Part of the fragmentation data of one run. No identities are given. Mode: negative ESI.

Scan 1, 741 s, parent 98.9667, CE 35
51.063: 0.18 | 59.013: 0.33 | 60.284: 0.19 | 60.993: 1.00 | 75.295: 0.20 | 79.762: 0.21 | 88.403: 0.19 | 89.591: 0.20

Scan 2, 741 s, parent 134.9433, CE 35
54.332: 0.55 | 59.013: 1.00 | 67.204: 0.58 | 87.363: 0.61

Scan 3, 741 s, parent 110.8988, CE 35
51.194: 1.00 | 52.312: 0.87 | 60.326: 0.82 | 67.311: 0.83 | 75.711: 0.82 | 85.688: 0.78

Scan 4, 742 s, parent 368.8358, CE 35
59.013: 0.97 | 75.098: 0.74 | 99.953: 0.70 | 116.972: 0.88 | 149.987: 0.97 | 150.000: 1.00 | 353.320: 0.82

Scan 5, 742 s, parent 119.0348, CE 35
59.014: 1.00

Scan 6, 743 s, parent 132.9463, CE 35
52.009: 0.19 | 59.014: 1.00 | 59.901: 0.18 | 93.065: 0.19 | 94.063: 0.20 | 116.064: 0.27

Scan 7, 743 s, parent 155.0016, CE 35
59.014: 1.00

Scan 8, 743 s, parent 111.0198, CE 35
58.352: 0.41 | 62.881: 0.38 | 64.612: 0.37 | 67.147: 0.40 | 68.895: 0.41 | 91.729: 0.44 | 97.061: 0.48 | 107.486: 0.41 | 111.019: 1.00

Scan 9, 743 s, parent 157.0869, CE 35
59.014: 1.00

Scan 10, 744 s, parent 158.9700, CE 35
59.014: 1.00 | 60.017: 0.04 | 61.018: 0.04

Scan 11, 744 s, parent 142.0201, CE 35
59.014: 1.00 | 59.642: 0.07 | 60.017: 0.10 | 63.560: 0.06 | 67.273: 0.06 | 71.821: 0.07 | 78.381: 0.07 | 80.579: 0.08 | 81.362: 0.06 | 103.095: 0.07 | 116.604: 0.08 | 122.451: 0.07 | 132.392: 0.06

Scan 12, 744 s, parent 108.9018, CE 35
67.619: 0.83 | 69.101: 0.78 | 72.168: 0.93 | 78.013: 0.98 | 90.531: 1.00

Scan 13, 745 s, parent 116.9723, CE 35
59.013: 1.00 | 60.019: 0.33 | 73.029: 0.39 | 75.008: 0.40 | 99.926: 0.39

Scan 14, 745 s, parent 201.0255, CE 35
50.942: 0.13 | 59.013: 1.00 | 76.926: 0.17 | 102.088: 0.14 | 198.904: 0.15

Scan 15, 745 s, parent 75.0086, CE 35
51.676: 0.50 | 63.534: 0.53 | 72.580: 0.54 | 75.008: 1.00

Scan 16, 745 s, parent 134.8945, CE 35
51.894: 0.47 | 59.013: 0.88 | 74.907: 0.43 | 124.830: 0.47 | 129.156: 0.47 | 134.894: 1.00

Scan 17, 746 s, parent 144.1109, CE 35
51.014: 0.98 | 59.013: 0.99 | 61.988: 0.90 | 73.022: 0.95 | 97.928: 0.97 | 105.058: 1.00

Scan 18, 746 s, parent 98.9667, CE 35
59.013: 0.68 | 60.993: 1.00 | 64.962: 0.25 | 78.106: 0.30

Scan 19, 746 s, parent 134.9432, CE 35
59.013: 1.00 | 81.893: 0.63 | 125.082: 0.50

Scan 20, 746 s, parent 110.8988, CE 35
52.640: 0.88 | 72.682: 1.00 | 76.734: 0.90 | 80.160: 0.87 | 105.698: 0.87 | 108.202: 0.85

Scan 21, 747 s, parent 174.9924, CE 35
59.013: 1.00 | 66.093: 0.24 | 84.100: 0.24 | 138.830: 0.20 | 169.942: 0.26

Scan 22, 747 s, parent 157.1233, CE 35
59.014: 1.00

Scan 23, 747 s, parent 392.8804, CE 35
59.013: 1.00 | 136.855: 0.19 | 156.991: 0.33 | 267.149: 0.19

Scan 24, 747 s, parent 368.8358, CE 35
55.891: 0.45 | 59.013: 0.55 | 116.972: 0.63 | 120.977: 0.49 | 132.946: 1.00 | 134.046: 0.65 | 149.978: 0.54 | 149.990: 0.58 | 224.234: 0.55

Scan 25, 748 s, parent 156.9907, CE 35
59.014: 1.00

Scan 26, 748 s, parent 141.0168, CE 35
59.014: 1.00

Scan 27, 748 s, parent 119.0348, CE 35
59.014: 1.00

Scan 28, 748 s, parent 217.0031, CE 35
51.967: 0.06 | 59.013: 1.00 | 60.493: 0.06 | 63.795: 0.05 | 70.762: 0.06 | 118.206: 0.07 | 150.309: 0.06 | 160.632: 0.07 | 174.993: 0.29 | 197.693: 0.05

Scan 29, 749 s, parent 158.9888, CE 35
59.014: 1.00 | 60.017: 0.02 | 61.018: 0.05

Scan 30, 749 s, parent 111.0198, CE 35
52.426: 0.40 | 53.853: 0.50 | 65.814: 0.44 | 80.341: 0.47 | 88.121: 0.45 | 96.344: 0.45 | 111.019: 1.00

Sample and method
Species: Vibrio cholerae
MS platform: Thermo Fusion Orbitrap
Strain: N16961 background
Method: hilic neg
Material: bacterial cells
Sample: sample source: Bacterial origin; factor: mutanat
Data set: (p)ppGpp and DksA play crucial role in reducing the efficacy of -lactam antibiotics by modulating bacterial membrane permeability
